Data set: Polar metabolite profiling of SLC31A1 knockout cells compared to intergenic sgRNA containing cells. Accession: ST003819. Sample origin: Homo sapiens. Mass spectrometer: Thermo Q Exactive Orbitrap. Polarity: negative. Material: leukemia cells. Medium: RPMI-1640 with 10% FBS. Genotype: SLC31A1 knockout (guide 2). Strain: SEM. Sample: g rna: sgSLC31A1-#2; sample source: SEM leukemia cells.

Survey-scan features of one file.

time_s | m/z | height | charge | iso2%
374 | 172.023 | 3.0e5 | - | -
374 | 123.009 | 2.9e5 | - | -
374 | 290.991 | 2.2e5 | - | -
375 | 306.971 | 4.4e5 | - | -
375 | 288.917 | 3.2e5 | - | -
375 | 307.130 | 2.0e5 | - | -
375 | 115.076 | 1.8e5 | - | -
376 | 394.900 | 2.0e5 | - | -
376 | 292.965 | 1.9e5 | - | -
377 | 143.108 | 3.7e5 | - | -
377 | 88.107 | 3.1e5 | - | -
377 | 201.982 | 2.2e5 | - | -
377 | 345.000 | 2.2e5 | - | -
378 | 108.003 | 3.1e5 | - | -
379 | 99.242 | 1.5e5 | - | -
382 | 154.058 | 7.5e5 | - | -
382 | 203.083 | 4.7e5 | - | -
382 | 214.120 | 2.6e5 | - | -
383 | 106.996 | 7.9e5 | - | -
383 | 154.962 | 5.3e5 | - | -
383 | 322.980 | 2.7e5 | - | -
383 | 222.982 | 2.7e5 | - | -
383 | 606.053 | 1.7e5 | - | -
383 | 399.960 | 1.6e5 | - | -
384 | 815.924 | 2.9e5 | - | -
384 | 179.056 | 1.2e5 | - | -
385 | 774.948 | 2.5e5 | - | -
385 | 395.762 | 1.4e5 | - | -
385 | 236.105 | 1.4e5 | - | -
385 | 408.982 | 1.2e5 | - | -
386 | 154.000 | 4.3e5 | - | -
386 | 834.905 | 4.2e5 | - | -
386 | 154.003 | 3.3e5 | - | -
386 | 148.044 | 2.9e5 | - | -
386 | 123.009 | 1.9e5 | - | -
386 | 183.987 | 1.5e5 | - | -
389 | 169.098 | 2.3e5 | - | -
389 | 775.951 | 1.2e5 | - | -
389 | 152.992 | 1.1e5 | - | -
389 | 154.947 | 1.1e5 | - | -
389 | 118.998 | 1.0e5 | - | -
390 | 432.921 | 2.0e5 | - | -
390 | 212.002 | 1.0e5 | - | -
391 | 197.994 | 4.9e5 | - | -
391 | 290.990 | 1.9e5 | - | -
391 | 147.020 | 1.8e5 | - | -
391 | 149.997 | 1.2e5 | - | -
391 | 380.965 | 1.1e5 | - | -
392 | 416.947 | 9.3e5 | - | -
392 | 157.123 | 3.8e5 | - | -
392 | 166.014 | 1.4e5 | - | -
392 | 185.987 | 1.3e5 | - | -
392 | 99.008 | 8.6e4 | - | -
393 | 394.763 | 5.1e5 | - | -
393 | 184.961 | 1.1e5 | - | -
394 | 306.967 | 3.6e5 | - | -
394 | 129.056 | 1.1e5 | - | -
394 | 215.977 | 1.1e5 | - | -
396 | 128.035 | 7.3e5 | - | -
396 | 338.958 | 1.4e5 | - | -
396 | 381.989 | 9.6e4 | - | -
397 | 295.885 | 9.1e4 | - | -
398 | 157.062 | 1.7e5 | - | -
399 | 138.002 | 1.1e6 | - | -
399 | 270.101 | 2.1e5 | - | -
399 | 139.051 | 1.8e5 | - | -
399 | 343.967 | 1.7e5 | - | -
399 | 417.950 | 1.5e5 | - | -
399 | 427.957 | 1.0e5 | - | -
400 | 197.977 | 2.9e5 | - | -
400 | 576.917 | 2.1e5 | - | -
401 | 87.045 | 1.1e5 | - | -
401 | 198.954 | 1.0e5 | - | -
401 | 256.236 | 1.0e5 | - | -
403 | 835.910 | 1.6e5 | - | -
403 | 99.009 | 1.5e5 | - | -
403 | 201.025 | 1.5e5 | - | -
404 | 568.982 | 5.7e5 | - | -
404 | 217.083 | 2.2e5 | - | -
404 | 183.987 | 9.6e4 | - | -
405 | 106.996 | 6.5e5 | - | -
405 | 137.036 | 1.5e5 | - | -
406 | 163.025 | 1.3e6 | - | -
406 | 344.976 | 1.9e5 | - | -
407 | 134.049 | 3.5e5 | - | -
407 | 365.170 | 2.8e5 | - | -
407 | 537.009 | 2.5e5 | - | -
407 | 273.061 | 2.3e5 | - | -
407 | 229.958 | 2.0e5 | - | -
408 | 782.950 | 1.2e6 | 1 | 26
408 | 377.073 | 1.1e6 | 1 | -
408 | 108.003 | 5.0e5 | - | -
408 | 774.966 | 5.0e5 | 1 | 34
408 | 368.982 | 4.6e5 | - | -
408 | 153.990 | 3.7e5 | - | -
408 | 161.046 | 3.4e5 | - | -
408 | 378.988 | 2.5e5 | - | -
408 | 804.931 | 2.0e5 | - | -
408 | 145.014 | 1.9e5 | - | -
408 | 199.170 | 1.8e5 | - | -
408 | 130.023 | 1.8e5 | - | -
408 | 115.040 | 1.7e5 | - | -
408 | 768.952 | 1.6e5 | - | -
408 | 198.063 | 1.5e5 | - | -
408 | 342.983 | 1.5e5 | - | -
408 | 171.103 | 1.4e5 | - | -
409 | 752.977 | 1.2e6 | 1 | 26
409 | 122.007 | 7.4e5 | - | -
409 | 539.007 | 5.7e5 | 1 | -
409 | 117.019 | 5.7e5 | - | -
409 | 91.249 | 5.6e5 | - | -
409 | 123.015 | 5.4e5 | - | -
409 | 386.973 | 5.3e5 | - | -
409 | 133.014 | 4.7e5 | - | -
409 | 73.029 | 3.8e5 | - | -
409 | 287.041 | 3.7e5 | - | -
409 | 301.057 | 3.1e5 | - | -
409 | 83.014 | 3.0e5 | - | -
409 | 221.067 | 3.0e5 | - | -
409 | 442.968 | 2.9e5 | - | -
409 | 305.051 | 2.5e5 | - | -
409 | 389.012 | 2.4e5 | - | -
409 | 177.040 | 2.1e5 | - | -
409 | 215.056 | 2.0e5 | - | -
409 | 207.051 | 2.0e5 | - | -
409 | 240.012 | 1.9e5 | - | -
409 | 131.035 | 1.3e5 | - | -
409 | 183.030 | 1.3e5 | - | -
409 | 157.087 | 9.9e4 | - | -
411 | 150.002 | 1.4e6 | - | -
411 | 167.005 | 1.1e6 | - | -
411 | 197.031 | 9.4e5 | - | -
411 | 317.052 | 8.6e5 | 1 | 49
411 | 292.011 | 8.4e5 | - | -
411 | 101.024 | 8.4e5 | - | -
411 | 595.975 | 7.7e5 | 1 | -
411 | 153.992 | 5.2e5 | - | -
411 | 247.046 | 4.6e5 | - | -
411 | 259.046 | 4.5e5 | - | -
411 | 226.036 | 4.1e5 | - | -
411 | 291.053 | 3.6e5 | - | -
411 | 198.041 | 3.5e5 | - | -
411 | 291.008 | 3.2e5 | - | -
411 | 303.053 | 3.1e5 | - | -
411 | 241.035 | 3.1e5 | - | -
411 | 291.036 | 2.7e5 | - | -
411 | 313.057 | 2.4e5 | - | -
411 | 299.041 | 2.3e5 | - | -
411 | 101.061 | 2.2e5 | - | -
411 | 175.025 | 2.1e5 | - | -
411 | 468.964 | 2.0e5 | - | -
411 | 211.025 | 1.8e5 | - | -
411 | 214.036 | 1.8e5 | - | -
411 | 265.056 | 1.8e5 | - | -
411 | 141.019 | 1.8e5 | - | -
411 | 576.079 | 1.7e5 | - | -
411 | 116.035 | 1.7e5 | - | -
411 | 228.051 | 1.7e5 | - | -
411 | 408.981 | 1.5e5 | - | -
411 | 142.014 | 1.4e5 | - | -
411 | 291.072 | 1.4e5 | - | -
411 | 169.014 | 1.2e5 | - | -
412 | 201.040 | 1.2e6 | - | -
412 | 329.052 | 9.8e5 | 1 | -
412 | 289.056 | 7.1e5 | - | -
412 | 171.030 | 3.7e5 | - | -
412 | 275.058 | 3.7e5 | - | -
412 | 152.035 | 2.8e5 | - | -
412 | 235.046 | 2.8e5 | - | -
412 | 546.941 | 2.4e5 | - | -
412 | 85.029 | 2.3e5 | - | -
412 | 303.072 | 2.2e5 | - | -
412 | 243.051 | 2.0e5 | - | -
412 | 315.072 | 1.9e5 | - | -
412 | 126.986 | 1.8e5 | - | -
412 | 306.971 | 1.8e5 | - | -
412 | 154.048 | 1.6e5 | - | -
412 | 74.025 | 1.4e5 | - | -
412 | 98.025 | 1.4e5 | - | -
412 | 269.030 | 1.2e5 | - | -
412 | 213.992 | 1.2e5 | - | -
413 | 114.020 | 9.7e5 | - | -
413 | 247.063 | 4.6e5 | - | -
413 | 169.051 | 4.5e5 | - | -
413 | 198.986 | 4.0e5 | - | -
413 | 127.004 | 3.5e5 | - | -
413 | 193.035 | 2.9e5 | - | -
413 | 215.020 | 2.3e5 | - | -
413 | 140.982 | 1.6e5 | - | -
413 | 168.012 | 1.2e5 | - | -
413 | 230.990 | 1.1e5 | - | -
414 | 199.025 | 6.7e5 | - | -
414 | 124.988 | 4.1e5 | - | -
414 | 155.046 | 3.1e5 | - | -
414 | 137.024 | 1.6e5 | - | -
414 | 171.988 | 1.2e5 | - | -
415 | 297.025 | 1.4e6 | 1 | -
415 | 426.955 | 5.7e5 | - | -
415 | 172.025 | 4.0e5 | - | -
415 | 627.948 | 2.9e5 | 1 | -
